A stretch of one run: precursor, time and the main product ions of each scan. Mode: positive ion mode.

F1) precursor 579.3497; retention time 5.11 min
m/z 103.0770: 123
m/z 117.0897: 82
m/z 189.0923: 82
m/z 253.1740: 68
m/z 271.1190: 83
m/z 301.0251: 94
m/z 311.1551: 79
m/z 369.2695: 75
m/z 378.7867: 83
m/z 387.2105: 165
m/z 440.4135: 71
m/z 528.4347: 73
m/z 536.3179: 90
m/z 540.8745: 84
m/z 565.3348: 68
m/z 576.8627: 98
m/z 577.3784: 83
m/z 579.3542: 999

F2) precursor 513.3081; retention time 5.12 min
m/z 131.1066: 135
m/z 182.0856: 98
m/z 205.7792: 92
m/z 224.1271: 87
m/z 364.9475: 122
m/z 403.1483: 100
m/z 411.7855: 78
m/z 417.0129: 93
m/z 450.9820: 81
m/z 451.4832: 81
m/z 459.2808: 89
m/z 507.5034: 97
m/z 510.8105: 85
m/z 510.8455: 110
m/z 511.0585: 80
m/z 511.1161: 78
m/z 511.3496: 101
m/z 513.3102: 999

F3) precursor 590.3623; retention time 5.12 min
m/z 102.0601: 471
m/z 103.0756: 999
m/z 117.0869: 406
m/z 191.1312: 366
m/z 193.1483: 463
m/z 209.1424: 439
m/z 217.1284: 382
m/z 219.1628: 406
m/z 238.1491: 402
m/z 250.1715: 361
m/z 282.1978: 349
m/z 337.2390: 374
m/z 364.2377: 353
m/z 383.1478: 361
m/z 449.8174: 540
m/z 462.8627: 451
m/z 486.8406: 333
m/z 504.3050: 398

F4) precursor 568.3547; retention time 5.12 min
m/z 103.0721: 533
m/z 105.0997: 584
m/z 117.0883: 990
m/z 133.0861: 891
m/z 134.0875: 570
m/z 147.1063: 659
m/z 151.0844: 467
m/z 153.0555: 547
m/z 271.1518: 471
m/z 293.1383: 467
m/z 387.8463: 457
m/z 418.2451: 490
m/z 449.2599: 462
m/z 455.2016: 485
m/z 492.7884: 481
m/z 508.9682: 485
m/z 565.2238: 547
m/z 566.3104: 999

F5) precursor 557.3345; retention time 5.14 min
m/z 87.0815: 254
m/z 103.0749: 645
m/z 256.1176: 205
m/z 293.0781: 213
m/z 299.1852: 221
m/z 333.1400: 208
m/z 362.1144: 224
m/z 448.4492: 238
m/z 449.3591: 219
m/z 482.2299: 257
m/z 486.2457: 254
m/z 491.3094: 246
m/z 511.7833: 305
m/z 554.8528: 302
m/z 555.2189: 240
m/z 555.2559: 224
m/z 555.3334: 408
m/z 557.3367: 999

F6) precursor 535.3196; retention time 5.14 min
m/z 95.0113: 690
m/z 161.1130: 999
m/z 175.1320: 967
m/z 231.9303: 832
m/z 237.8998: 848
m/z 238.1403: 800
m/z 263.1907: 832
m/z 273.1689: 681
m/z 281.9257: 705
m/z 305.8793: 784
m/z 335.1418: 690
m/z 337.1291: 856
m/z 376.3745: 761
m/z 393.9926: 927
m/z 422.8373: 777
m/z 437.8558: 943
m/z 457.7974: 690
m/z 511.0116: 697

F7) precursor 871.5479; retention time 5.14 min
m/z 147.0492: 133
m/z 147.0995: 170
m/z 147.1223: 152
m/z 205.0477: 112
m/z 355.1042: 106
m/z 428.2392: 120
m/z 434.1565: 131
m/z 533.3665: 103
m/z 630.7465: 174
m/z 636.3644: 114
m/z 637.4007: 147
m/z 677.3959: 156
m/z 705.7366: 156
m/z 772.1547: 106
m/z 812.3811: 104
m/z 867.5962: 134
m/z 870.0320: 108
m/z 871.5565: 999

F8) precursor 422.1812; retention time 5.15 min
m/z 89.0949: 558
m/z 103.0753: 565
m/z 116.1065: 602
m/z 154.1235: 732
m/z 207.0652: 633
m/z 249.0437: 484
m/z 254.1050: 626
m/z 260.1320: 633
m/z 270.1431: 490
m/z 270.8913: 465
m/z 297.1190: 621
m/z 314.2298: 682
m/z 315.0882: 453
m/z 316.1562: 999
m/z 366.6761: 515
m/z 369.2634: 745
m/z 370.9537: 589
m/z 401.8606: 701

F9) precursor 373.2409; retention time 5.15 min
m/z 177.1589: 125
m/z 240.9695: 241
m/z 244.0726: 203
m/z 252.0821: 290
m/z 254.2474: 130
m/z 277.0892: 162
m/z 306.9910: 203
m/z 308.9241: 168
m/z 312.9198: 222
m/z 313.2116: 999
m/z 314.2184: 357
m/z 315.2090: 162
m/z 321.9550: 152
m/z 324.0952: 187
m/z 326.8672: 225
m/z 344.9315: 241
m/z 351.0232: 179
m/z 359.1519: 230

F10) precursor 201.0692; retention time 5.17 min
m/z 176.9800: 108
m/z 178.9707: 111
m/z 201.0711: 999

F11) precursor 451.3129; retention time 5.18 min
m/z 87.0612: 28
m/z 214.9146: 20
m/z 268.2616: 999
m/z 269.2648: 156
m/z 270.2692: 26
m/z 279.1151: 20
m/z 281.1462: 22
m/z 290.8945: 42
m/z 311.0181: 24
m/z 342.9175: 21

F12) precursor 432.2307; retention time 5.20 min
m/z 89.0604: 53
m/z 91.0523: 48
m/z 119.0853: 999
m/z 129.0506: 58
m/z 133.0630: 76
m/z 135.0787: 300
m/z 136.1118: 50
m/z 156.0756: 92
m/z 158.0936: 52
m/z 175.1597: 48
m/z 176.1152: 52
m/z 199.1506: 48
m/z 233.0762: 61
m/z 281.1390: 201
m/z 367.1461: 134
m/z 397.2093: 98
m/z 415.2121: 725
m/z 416.2122: 215

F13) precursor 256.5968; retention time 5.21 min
m/z 107.0884: 369
m/z 110.9697: 356
m/z 128.9837: 378
m/z 135.0817: 613
m/z 147.0078: 417
m/z 155.1437: 513
m/z 161.0115: 230
m/z 161.0899: 348
m/z 169.0506: 678
m/z 185.0085: 430
m/z 227.0739: 599
m/z 227.2236: 460
m/z 236.0904: 839
m/z 238.1298: 356
m/z 239.1471: 947
m/z 245.0952: 999
m/z 246.0898: 330
m/z 254.0965: 708

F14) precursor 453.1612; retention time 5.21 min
m/z 104.0750: 999
m/z 107.0813: 624
m/z 147.0962: 742
m/z 158.0921: 800
m/z 210.1463: 536
m/z 266.1513: 852
m/z 266.9875: 661
m/z 269.2692: 713
m/z 279.1806: 580
m/z 282.1128: 661
m/z 284.1866: 587
m/z 314.3770: 727
m/z 324.2002: 764
m/z 335.2177: 668
m/z 344.2027: 565
m/z 367.2297: 558
m/z 404.9992: 639
m/z 419.3054: 551

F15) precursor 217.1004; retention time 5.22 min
m/z 170.0945: 85
m/z 178.0937: 99
m/z 192.9849: 52
m/z 217.1039: 999

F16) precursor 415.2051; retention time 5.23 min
m/z 87.0583: 300
m/z 119.0854: 999
m/z 133.0829: 152
m/z 207.8812: 250
m/z 249.1734: 177
m/z 255.0876: 191
m/z 263.0593: 157
m/z 310.2696: 152
m/z 311.8695: 194
m/z 325.2235: 228
m/z 340.0777: 211
m/z 359.8699: 174
m/z 377.4345: 211
m/z 387.1967: 187
m/z 397.2051: 165
m/z 400.2517: 211
m/z 413.2804: 302
m/z 413.3276: 201

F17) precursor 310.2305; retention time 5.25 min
m/z 133.1038: 58
m/z 151.0677: 56
m/z 171.9957: 116
m/z 192.8950: 61
m/z 207.0274: 71
m/z 236.8568: 73
m/z 248.9446: 74
m/z 264.9051: 109
m/z 266.2402: 55
m/z 271.9839: 95
m/z 283.1741: 77
m/z 287.9330: 68
m/z 291.1898: 53
m/z 293.9219: 79
m/z 300.9034: 135
m/z 301.8971: 101
m/z 303.9297: 13
m/z 310.2321: 999

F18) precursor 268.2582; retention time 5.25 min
m/z 98.9930: 88
m/z 176.9348: 32
m/z 212.8165: 87
m/z 212.9195: 103
m/z 213.2266: 32
m/z 215.8822: 136
m/z 227.0436: 91
m/z 228.0956: 112
m/z 250.9336: 90
m/z 268.2618: 999

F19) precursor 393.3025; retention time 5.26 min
m/z 167.0248: 331
m/z 247.0833: 381
m/z 249.1105: 381
m/z 249.1598: 287
m/z 281.0174: 287
m/z 290.8347: 356
m/z 302.2000: 529
m/z 310.8209: 139
m/z 330.8486: 599
m/z 334.8508: 410
m/z 335.3007: 292
m/z 336.8571: 282
m/z 345.1581: 203
m/z 347.1502: 242
m/z 355.1210: 287
m/z 356.8965: 450
m/z 359.3536: 400
m/z 393.3051: 999

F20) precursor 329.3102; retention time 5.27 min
m/z 123.1158: 22
m/z 194.2071: 21
m/z 229.0656: 22
m/z 268.2622: 999
m/z 269.0670: 28
m/z 269.2701: 107
m/z 298.9209: 28
m/z 329.3144: 756

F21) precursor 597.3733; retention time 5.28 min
m/z 103.0729: 914
m/z 117.0890: 722
m/z 118.0941: 500
m/z 119.0971: 424
m/z 125.0922: 314
m/z 131.1040: 317
m/z 133.0848: 669
m/z 147.1004: 999
m/z 165.0996: 349
m/z 177.0980: 320
m/z 216.1386: 324
m/z 253.1580: 302
m/z 333.1934: 342
m/z 334.8723: 324
m/z 343.2070: 368
m/z 368.8670: 299
m/z 522.2191: 368
m/z 575.8896: 355

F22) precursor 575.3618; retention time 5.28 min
m/z 87.0464: 390
m/z 101.0612: 240
m/z 103.0742: 999
m/z 117.0930: 428
m/z 135.0943: 154
m/z 145.0814: 308
m/z 147.1003: 288
m/z 235.1510: 155
m/z 237.1635: 227
m/z 249.1696: 199
m/z 261.1141: 159
m/z 282.1790: 170
m/z 290.1815: 155
m/z 291.8539: 170
m/z 304.1793: 165
m/z 367.3073: 164
m/z 395.8352: 160
m/z 572.9260: 162

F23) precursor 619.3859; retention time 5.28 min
m/z 103.0744: 999
m/z 117.0888: 388
m/z 131.1051: 159
m/z 133.0925: 181
m/z 147.0994: 457
m/z 161.1163: 273
m/z 162.9975: 165
m/z 173.1241: 182
m/z 185.9551: 163
m/z 214.1224: 165
m/z 233.0644: 166
m/z 254.1655: 201
m/z 263.1877: 159
m/z 311.2051: 185
m/z 333.1862: 157
m/z 337.2272: 253
m/z 591.7397: 163
m/z 611.3668: 171

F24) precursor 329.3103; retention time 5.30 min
m/z 81.0683: 21
m/z 123.0987: 22
m/z 173.0131: 34
m/z 193.1924: 22
m/z 195.0587: 22
m/z 208.2108: 40
m/z 214.9244: 28
m/z 220.8096: 23
m/z 268.2615: 999
m/z 269.2644: 164
m/z 270.2677: 24
m/z 273.8842: 21
m/z 290.8907: 23
m/z 298.9067: 29
m/z 301.9025: 21
m/z 307.0107: 27
m/z 312.9276: 43
m/z 329.3138: 628

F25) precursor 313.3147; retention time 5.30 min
m/z 107.0867: 39
m/z 127.1446: 38
m/z 225.8804: 68
m/z 268.2618: 999
m/z 269.2679: 81
m/z 280.0153: 86
m/z 309.9051: 43

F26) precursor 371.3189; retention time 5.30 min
m/z 106.0721: 97
m/z 111.1150: 87
m/z 183.0636: 81
m/z 225.1622: 89
m/z 229.1478: 84
m/z 231.9286: 205
m/z 268.2639: 999
m/z 269.2639: 408
m/z 270.2711: 122
m/z 310.9125: 100
m/z 312.2929: 96
m/z 330.3946: 150
m/z 332.8581: 92
m/z 343.1147: 107
m/z 353.2950: 90
m/z 361.2307: 80
m/z 361.3738: 101
m/z 369.3138: 83

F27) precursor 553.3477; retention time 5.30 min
m/z 83.0381: 329
m/z 103.0755: 843
m/z 117.0938: 424
m/z 147.0981: 999
m/z 165.1189: 290
m/z 200.9846: 296
m/z 319.2000: 266
m/z 343.1041: 274
m/z 387.2228: 271
m/z 389.2109: 287
m/z 413.2485: 290
m/z 453.7699: 350
m/z 466.8736: 255
m/z 490.3116: 257
m/z 491.8054: 287
m/z 520.3408: 315
m/z 526.9868: 318
m/z 551.3143: 298

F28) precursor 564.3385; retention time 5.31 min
m/z 103.0778: 707
m/z 117.0952: 568
m/z 133.0865: 409
m/z 147.1006: 846
m/z 161.1156: 415
m/z 171.0262: 386
m/z 175.1297: 506
m/z 187.1176: 428
m/z 252.1828: 347
m/z 253.1624: 428
m/z 307.8470: 376
m/z 339.1805: 379
m/z 483.8792: 500
m/z 495.8308: 357
m/z 561.3021: 422
m/z 561.3314: 548
m/z 561.8570: 875
m/z 562.3475: 999

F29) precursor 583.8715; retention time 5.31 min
m/z 103.0758: 643
m/z 172.1177: 627
m/z 173.0065: 526
m/z 175.1141: 516
m/z 219.1602: 532
m/z 232.1392: 564
m/z 234.1437: 521
m/z 236.1716: 808
m/z 238.1430: 622
m/z 343.2130: 574
m/z 350.8600: 526
m/z 367.3810: 680
m/z 368.8728: 999
m/z 409.9330: 574
m/z 434.8745: 643
m/z 458.8637: 548
m/z 471.7667: 808
m/z 485.4725: 548

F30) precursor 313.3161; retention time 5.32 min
m/z 135.1185: 103
m/z 149.0555: 55
m/z 209.1558: 53
m/z 239.1679: 38
m/z 254.1088: 38
m/z 259.8890: 34
m/z 268.2645: 785
m/z 269.2664: 148
m/z 270.2656: 73
m/z 279.2364: 68
m/z 290.9300: 71
m/z 294.1672: 62
m/z 294.2765: 77
m/z 295.2150: 53
m/z 297.2392: 30
m/z 313.3191: 999

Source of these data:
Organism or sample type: Homo sapiens
Acquired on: maXis
Study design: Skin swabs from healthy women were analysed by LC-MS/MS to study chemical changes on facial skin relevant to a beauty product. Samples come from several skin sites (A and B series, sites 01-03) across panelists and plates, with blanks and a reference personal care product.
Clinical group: healthy
Extract: ethanol-water 1:1
Material: facial skin swab
Method: C18 reverse phase, ESI positive, maXis
Project: Shiseido skin samples
MassIVE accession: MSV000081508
